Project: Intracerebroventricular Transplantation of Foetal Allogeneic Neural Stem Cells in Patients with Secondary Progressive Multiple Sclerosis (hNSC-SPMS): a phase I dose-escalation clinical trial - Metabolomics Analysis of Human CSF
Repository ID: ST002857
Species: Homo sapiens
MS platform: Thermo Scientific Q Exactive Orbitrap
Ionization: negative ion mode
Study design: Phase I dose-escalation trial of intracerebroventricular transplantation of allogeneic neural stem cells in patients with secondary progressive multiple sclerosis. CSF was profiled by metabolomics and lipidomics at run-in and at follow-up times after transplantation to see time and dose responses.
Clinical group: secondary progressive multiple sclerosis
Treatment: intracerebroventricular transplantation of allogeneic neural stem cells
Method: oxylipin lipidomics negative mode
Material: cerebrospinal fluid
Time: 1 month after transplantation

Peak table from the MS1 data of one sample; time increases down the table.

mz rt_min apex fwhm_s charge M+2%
243.1964 3.84 9.1e4 3 1 -
390.0766 3.84 6.6e4 3 - -
353.0407 3.84 4.0e4 3 - -
311.2228 3.84 3.4e4 19 - -
284.5607 3.84 3.2e4 3 - -
168.0188 3.85 2.6e5 3 - -
195.0144 3.85 2.4e5 2 - -
209.0666 3.85 2.2e5 3 - -
150.9878 3.85 1.7e5 3 - -
275.0365 3.85 9.3e4 3 - -
384.9498 3.85 7.1e4 3 - -
387.9883 3.85 6.2e4 3 - -
211.0458 3.85 5.6e4 3 - -
382.9491 3.85 5.4e4 3 - -
435.0821 3.85 5.3e4 3 1 -
329.0914 3.85 5.3e4 2 - -
391.0728 3.85 5.1e4 2 - -
381.9504 3.85 4.8e4 2 - -
449.0434 3.85 3.9e4 3 1 -
495.2998 3.85 3.6e4 2 - -
495.2633 3.85 3.5e4 2 - -
383.9499 3.85 3.2e4 3 - -
380.9492 3.85 3.0e4 2 - -
168.9984 3.85 2.9e4 2 - -
196.0140 3.85 2.6e4 3 - -
210.0660 3.85 2.4e4 2 - -
433.0119 3.85 2.3e4 10 - -
243.0355 3.85 2.2e4 3 - -
221.1181 3.85 2.1e4 18 - -
333.1381 3.86 2.8e5 2 1 10
483.9982 3.86 1.6e5 3 1 10
137.0264 3.86 9.4e4 3 - -
384.9902 3.86 6.8e4 3 1 -
285.5675 3.86 5.1e4 3 - -
323.1842 3.86 4.4e4 3 - -
378.9512 3.86 4.1e4 3 - -
277.0334 3.86 4.0e4 3 - -
624.0494 3.86 3.3e4 2 1 -
227.2013 3.86 2.9e4 3 - -
213.0252 3.86 2.9e4 2 - -
226.9867 3.86 2.4e4 3 - -
351.0346 3.86 7.8e4 3 1 47
201.1490 3.86 4.7e4 22 - -
243.0179 3.86 3.6e4 3 - -
318.0535 3.86 2.8e4 2 - -
253.1810 3.86 2.1e4 6 - -
316.0570 3.87 2.9e5 3 - -
267.1239 3.87 2.6e5 2 1 -
317.0543 3.87 1.9e5 2 - -
223.1334 3.87 4.5e4 2 - -
289.1057 3.87 3.4e4 2 - -
405.0896 3.87 2.2e4 3 - -
501.0517 3.87 3.4e4 5 1 60
585.2863 3.87 2.4e4 4 - -
241.1443 3.88 9.2e4 6 1 -
448.0644 3.88 5.6e4 6 - -
273.1709 3.88 4.2e4 5 - -
449.0616 3.88 3.9e4 6 - -
573.3648 3.88 2.7e4 3 - -
387.2864 3.89 1.7e5 2 1 -
375.0245 3.89 2.7e5 3 1 18
386.2915 3.89 3.7e4 2 - -
197.1540 3.89 3.7e4 4 - -
393.1050 3.89 2.4e4 3 - -
411.0008 3.89 2.2e4 3 - -
357.0140 3.90 2.6e5 3 1 16
431.1840 3.90 2.4e5 2 1 -
285.1343 3.90 8.8e4 3 - -
211.0606 3.90 8.2e4 2 - -
311.0630 3.90 6.6e4 2 - -
421.1569 3.90 3.1e4 2 - -
353.1219 3.90 2.0e4 2 - -
304.0017 3.91 2.2e4 1 - -
302.0048 3.91 2.4e5 2 - -
303.0024 3.91 1.7e5 2 - -
427.0325 3.91 1.6e5 2 1 52
437.0614 3.91 1.0e5 2 1 83
368.9932 3.91 9.7e4 2 1 -
228.9658 3.91 7.9e4 2 - -
481.0875 3.91 4.0e4 2 - -
343.0527 3.91 2.9e4 3 - -
347.0114 3.91 2.4e4 4 - -
271.0131 3.91 2.2e4 5 - -
150.0081 3.92 1.3e5 5 - -
375.0598 3.92 1.1e5 2 1 -
235.0073 3.92 5.2e4 3 - -
429.0474 3.92 4.5e4 3 - -
249.1492 3.92 3.7e4 2 - -
225.1493 3.92 2.9e4 11 - -
444.9956 3.92 2.5e4 2 - -
387.1813 3.92 1.8e5 2 1 -
150.9878 3.92 1.6e5 3 - -
224.0321 3.92 1.1e5 2 - -
355.0351 3.92 2.9e4 2 - -
447.0643 3.93 1.5e5 6 - -
435.0822 3.93 8.1e4 3 - -
479.1083 3.93 8.0e4 2 1 -
283.1553 3.93 5.0e4 3 - -
417.0718 3.93 2.4e4 5 - -
431.0328 3.94 2.6e5 3 1 19
282.9949 3.94 1.2e5 2 - -
302.0226 3.94 8.2e4 2 - -
229.1441 3.94 7.5e4 3 - -
335.0033 3.94 7.1e4 2 - -
249.9781 3.94 4.8e4 8 - -
337.0002 3.94 3.4e4 2 - -
303.0199 3.94 2.8e4 2 - -
327.2177 3.94 2.6e4 19 - -
283.9944 3.94 2.6e4 3 - -
527.0206 3.94 2.8e5 2 1 28
436.9700 3.94 7.5e4 2 1 -
573.0264 3.94 2.9e4 2 - -
311.1862 3.94 2.3e4 2 - -
271.1916 3.95 1.0e5 3 1 -
571.1657 3.95 9.6e4 2 1 -
266.1035 3.95 9.2e4 2 1 -
529.2056 3.96 2.4e5 2 1 -
320.1902 3.96 6.2e4 2 - -
358.9933 3.96 3.6e4 5 - -
487.1023 3.96 2.9e4 2 - -
269.2123 3.97 1.8e5 29 - -
233.0280 3.97 1.0e5 2 - -
391.2703 3.97 6.5e4 8 1 -
358.0136 3.97 4.1e4 2 - -
292.0153 3.97 2.7e4 2 - -
349.0250 3.97 2.0e4 2 - -
291.0160 3.98 1.3e5 2 - -
421.0302 3.98 8.3e4 3 1 -
377.0210 3.98 3.3e4 4 - -
411.0011 3.98 2.7e4 3 - -
317.1065 3.98 2.5e4 3 - -
285.2072 3.99 2.5e5 3 1 -
307.1903 3.99 5.5e4 3 - -
284.9744 3.99 4.1e4 3 - -
447.3115 4.01 1.0e5 2 - -
501.0515 4.01 5.9e4 2 - -
493.0693 4.01 5.1e4 1 - -
511.0799 4.01 3.5e4 1 - -
301.0231 4.02 2.5e5 2 - -
345.0682 4.02 1.5e5 2 1 -
239.0229 4.02 1.3e5 2 - -
687.3180 4.02 1.2e5 4 1 -
226.0065 4.02 8.7e4 2 - -
367.0140 4.02 6.0e4 1 - -
257.2123 4.02 5.4e4 5 - -
134.0348 4.02 3.6e4 37 - -
503.0487 4.02 3.6e4 2 - -
433.0124 4.02 2.8e4 4 - -
297.5814 4.03 3.0e5 2 1 -
316.0575 4.03 2.4e5 3 - -
296.5104 4.03 1.9e5 2 - -
558.0169 4.03 1.9e5 3 1 21
381.0535 4.03 1.7e5 3 - -
312.5068 4.03 1.5e5 2 - -
314.6597 4.03 1.5e5 2 - -
416.0018 4.03 1.1e5 3 1 -
138.0259 4.03 1.1e5 2 - -
413.0030 4.03 9.3e4 3 1 45
159.0084 4.03 8.4e4 3 - -
315.6588 4.03 8.1e4 1 - -
382.0533 4.03 7.7e4 3 - -
264.9833 4.03 7.4e4 2 - -
223.3751 4.03 6.6e4 2 - -
277.1441 4.03 6.5e4 3 - -
458.9686 4.03 5.1e4 3 - -
297.5079 4.03 4.9e4 2 - -
343.0526 4.03 4.9e4 3 - -
127.0364 4.03 4.7e4 3 - -
314.4895 4.03 4.7e4 2 - -
341.0737 4.03 4.4e4 2 - -
452.9702 4.03 4.2e4 2 - -
353.0489 4.03 4.2e4 2 - -
403.0484 4.03 3.8e4 3 - -
456.9678 4.03 3.5e4 2 - -
182.0815 4.03 3.5e4 39 - -
482.9906 4.03 3.3e4 2 - -
325.2382 4.03 3.2e4 4 - -
153.0563 4.03 3.0e4 2 - -
412.0067 4.03 2.8e4 2 - -
361.0630 4.03 2.7e4 2 - -
423.1927 4.03 2.6e4 29 - -
163.0867 4.03 2.5e4 39 - -
128.0705 4.03 2.1e4 5 - -
317.0545 4.03 1.9e5 3 1 -
133.0678 4.03 1.6e5 2 1 -
680.0758 4.03 1.1e5 3 - -
681.0769 4.03 1.0e5 2 1 26
282.9944 4.03 8.4e4 3 - -
383.0512 4.03 6.4e4 2 - -
222.6829 4.03 5.1e4 4 - -
151.0784 4.03 4.6e4 2 - -
287.2224 4.03 4.3e4 3 - -
281.0158 4.03 4.0e4 2 - -
455.9851 4.03 3.8e4 2 - -
455.9692 4.03 3.6e4 2 - -
127.0388 4.03 3.2e4 27 - -
427.0323 4.03 3.0e4 3 - -
157.1223 4.03 2.6e4 3 - -
431.3165 4.03 2.5e4 3 - -
255.1347 4.03 2.3e4 35 - -
360.9737 4.03 2.3e4 4 - -
132.0443 4.03 2.0e4 12 - -
224.0313 4.04 2.4e5 1 - -
458.0007 4.04 7.5e4 4 1 -
179.0737 4.04 3.3e4 3 - -
153.0577 4.04 2.8e4 2 - -
129.9746 4.04 2.3e4 9 - -
190.0978 4.04 2.1e4 6 - -
193.0977 4.04 2.0e4 19 - -
313.6532 4.04 1.8e5 2 - -
451.0229 4.04 1.2e5 2 1 -
240.0634 4.04 9.7e4 4 - -
435.2960 4.04 6.9e4 2 - -
313.6641 4.04 5.9e4 3 - -
525.0412 4.04 4.6e4 3 - -
333.1385 4.04 4.1e4 3 - -
403.1106 4.04 3.7e4 3 - -
183.1131 4.04 3.0e4 6 - -
160.9726 4.04 2.8e4 13 - -
427.2848 4.05 2.8e4 2 - -
124.0392 4.05 2.4e4 20 - -
437.2906 4.05 1.1e5 2 - -
391.2854 4.05 9.3e4 2 - -
459.2733 4.05 4.2e4 2 - -
143.0451 4.06 4.1e4 32 - -
108.0441 4.06 3.5e4 57 - -
447.9724 4.06 2.2e4 2 - -
168.0656 4.06 2.1e4 4 - -
179.0817 4.06 2.1e4 9 - -
495.0488 4.06 3.0e5 2 1 26
449.0433 4.06 1.8e5 2 1 30
485.0200 4.06 4.5e4 2 - -
385.0815 4.06 3.6e4 2 - -
541.0362 4.06 3.5e4 2 - -
259.1187 4.06 3.1e4 2 - -
253.2171 4.06 2.0e4 6 - -
487.0174 4.07 2.3e4 4 - -
283.1376 4.07 2.1e4 3 - -
242.0606 4.07 2.0e4 7 - -
389.2549 4.08 2.3e4 4 - -
371.2441 4.10 5.6e4 2 - -
215.1648 4.10 9.1e4 4 1 -
277.1809 4.10 7.7e4 2 - -
315.1810 4.10 5.5e4 2 - -
209.0123 4.10 3.6e4 4 - -
571.1119 4.10 2.6e4 19 - -
301.0232 4.11 3.1e5 3 - -
425.0534 4.11 1.2e5 3 1 54
315.0216 4.11 1.1e5 3 - -
569.1714 4.11 9.7e4 2 1 -
367.0140 4.11 4.2e4 4 - -
303.9886 4.11 3.6e4 17 - -
291.0162 4.11 2.5e4 3 - -
365.0347 4.11 2.4e4 3 - -
316.0203 4.11 2.0e4 2 - -
285.2073 4.11 1.5e5 3 1 -
419.0509 4.11 1.4e5 2 1 19
301.0058 4.11 1.2e5 4 - -
747.3757 4.11 9.4e4 4 1 -
375.0417 4.11 9.0e4 2 1 -
432.0327 4.11 7.9e4 3 - -
247.1701 4.11 7.3e4 2 - -
433.0297 4.11 5.2e4 3 1 -
307.1894 4.11 2.6e4 3 - -
309.2069 4.11 2.3e4 2 - -
329.0735 4.12 4.8e4 2 - -
459.2731 4.13 7.0e4 2 - -
525.0414 4.13 6.0e4 2 1 29
289.9368 4.13 3.8e4 20 - -
434.9909 4.13 3.0e4 3 - -
300.2181 4.13 3.3e4 3 - -
499.3050 4.13 2.3e4 3 - -
431.3176 4.14 6.6e4 3 1 -
387.1340 4.14 3.3e4 2 - -
477.3235 4.14 3.1e4 3 - -
317.1064 4.14 2.2e4 6 - -
475.3066 4.15 2.0e5 2 1 -
497.2887 4.15 1.3e5 2 1 -
393.1510 4.15 6.5e4 2 - -
465.2774 4.15 4.8e4 2 - -
315.1346 4.15 3.9e4 2 - -
565.2764 4.15 2.0e4 2 - -
277.1445 4.15 7.4e4 3 - -
575.0703 4.15 2.2e4 2 - -
311.0630 4.17 4.6e4 6 - -
423.0095 4.17 2.1e5 2 1 16
304.9644 4.17 1.9e5 2 - -
232.9244 4.17 9.8e4 2 - -
557.0855 4.17 8.9e4 2 1 23
495.0490 4.17 8.4e4 2 1 22
387.2391 4.17 7.0e4 2 1 -
350.9698 4.17 6.3e4 2 - -
627.0369 4.17 6.2e4 2 1 42
512.9785 4.17 5.6e4 2 1 -
347.0114 4.17 4.6e4 2 - -
434.9624 4.17 4.3e4 2 - -
507.0278 4.17 4.2e4 2 - -
305.9635 4.17 3.8e4 2 - -
274.9720 4.17 3.8e4 2 - -
284.9744 4.17 3.4e4 2 - -
467.0537 4.17 2.8e4 2 - -
530.0497 4.17 2.6e4 2 - -
489.0175 4.17 2.3e4 2 - -
380.9968 4.17 2.2e4 2 - -
581.0479 4.17 2.1e4 2 - -
517.0308 4.17 2.1e4 2 - -
375.1460 4.18 4.0e4 2 - -
249.9781 4.18 3.9e4 20 - -
199.1697 4.18 2.6e4 3 - -
272.2312 4.19 2.2e4 12 - -
385.3075 4.19 2.1e4 2 - -
507.2236 4.20 1.7e5 3 1 -
795.3760 4.20 2.6e4 3 1 -
529.2055 4.20 2.4e4 2 - -
271.2280 4.21 1.3e5 9 - -
391.2704 4.21 2.4e4 3 - -
479.1081 4.21 2.7e4 3 - -
292.9953 4.21 2.5e4 2 - -
425.0534 4.22 2.0e5 3 1 48
333.1367 4.22 1.9e5 3 1 -
435.0820 4.22 7.3e4 3 1 20
222.6785 4.23 1.2e5 2 - -
223.3752 4.23 1.1e5 2 - -
349.0552 4.23 9.1e4 2 1 50
283.0859 4.23 8.1e4 3 - -
233.0280 4.23 6.4e4 2 - -
226.9866 4.23 6.4e4 3 - -
302.0224 4.23 4.2e4 3 - -
367.0138 4.23 4.0e4 2 - -
269.0341 4.23 3.2e4 2 - -
439.0536 4.23 3.0e4 2 - -
291.0161 4.23 8.1e4 2 - -
222.6833 4.23 6.6e4 2 - -
323.1065 4.23 3.4e4 3 - -
381.0537 4.23 2.2e4 2 - -
383.2416 4.24 2.1e5 2 1 -
240.0638 4.24 6.0e4 5 - -
373.2127 4.24 3.3e4 2 - -
451.2295 4.24 2.9e4 3 - -
355.1114 4.24 2.2e4 6 - -
365.1404 4.25 8.3e4 7 - -
284.9743 4.25 6.5e4 5 - -
351.2310 4.25 2.8e4 2 - -
319.1225 4.25 2.1e4 9 - -
559.3853 4.25 6.2e4 5 1 -
256.2361 4.27 2.4e4 20 - -
173.0297 4.27 2.1e4 19 - -
499.0724 4.27 2.5e5 2 1 58
167.0192 4.27 2.3e5 4 - -
509.1005 4.27 1.9e5 2 1 20
463.0956 4.27 1.5e5 2 1 22
313.2386 4.27 7.7e4 3 1 -
553.1271 4.27 5.2e4 2 1 -
503.0665 4.27 2.4e4 2 - -
375.0247 4.28 1.2e5 5 1 17
409.0220 4.28 7.0e4 2 1 50
595.0085 4.28 3.6e4 2 1 -
358.0135 4.28 3.4e4 3 - -
441.0328 4.28 3.3e4 2 - -
359.0110 4.28 2.2e4 5 - -
299.1591 4.28 2.1e4 6 - -
297.2435 4.29 2.9e5 3 1 -
436.9705 4.29 1.1e5 2 1 22
573.0263 4.29 8.5e4 2 1 28
311.2229 4.29 7.5e4 2 1 -
299.1489 4.29 6.2e4 7 - -
562.9972 4.29 5.5e4 2 1 59
377.0384 4.29 4.1e4 2 - -
509.0094 4.29 2.6e4 2 - -
391.2703 4.29 2.3e4 2 - -
365.2310 4.29 2.3e4 2 - -
346.9198 4.29 2.0e4 2 - -
299.2230 4.30 4.5e4 3 - -
195.0143 4.30 2.8e4 3 - -
168.0188 4.30 2.4e4 4 - -
171.1382 4.30 2.0e4 5 - -
307.0471 4.30 5.5e4 2 - -
282.9949 4.31 9.8e4 4 - -
485.0200 4.31 4.2e4 3 1 -
365.0346 4.31 3.2e4 2 - -
479.0175 4.31 2.4e4 2 - -
283.9944 4.31 2.1e4 5 - -
433.0119 4.32 2.8e4 7 - -
223.3751 4.33 5.2e4 4 - -
472.3391 4.33 2.6e4 3 - -
283.2282 4.33 2.1e4 17 - -
541.0362 4.33 2.1e4 3 - -
434.9914 4.33 2.0e4 2 - -
313.6561 4.34 1.8e5 2 1 15
317.0715 4.34 1.7e5 2 1 -
312.4977 4.34 1.5e5 2 - -
627.1644 4.34 1.3e5 2 1 39
150.9877 4.34 1.1e5 3 - -
269.0339 4.34 1.0e5 2 - -
242.0378 4.34 7.5e4 3 - -
415.3180 4.34 7.4e4 2 1 -
425.0537 4.34 6.3e4 6 - -
381.0536 4.34 5.7e4 3 - -
403.1104 4.34 5.6e4 3 - -
243.0354 4.34 5.3e4 3 - -
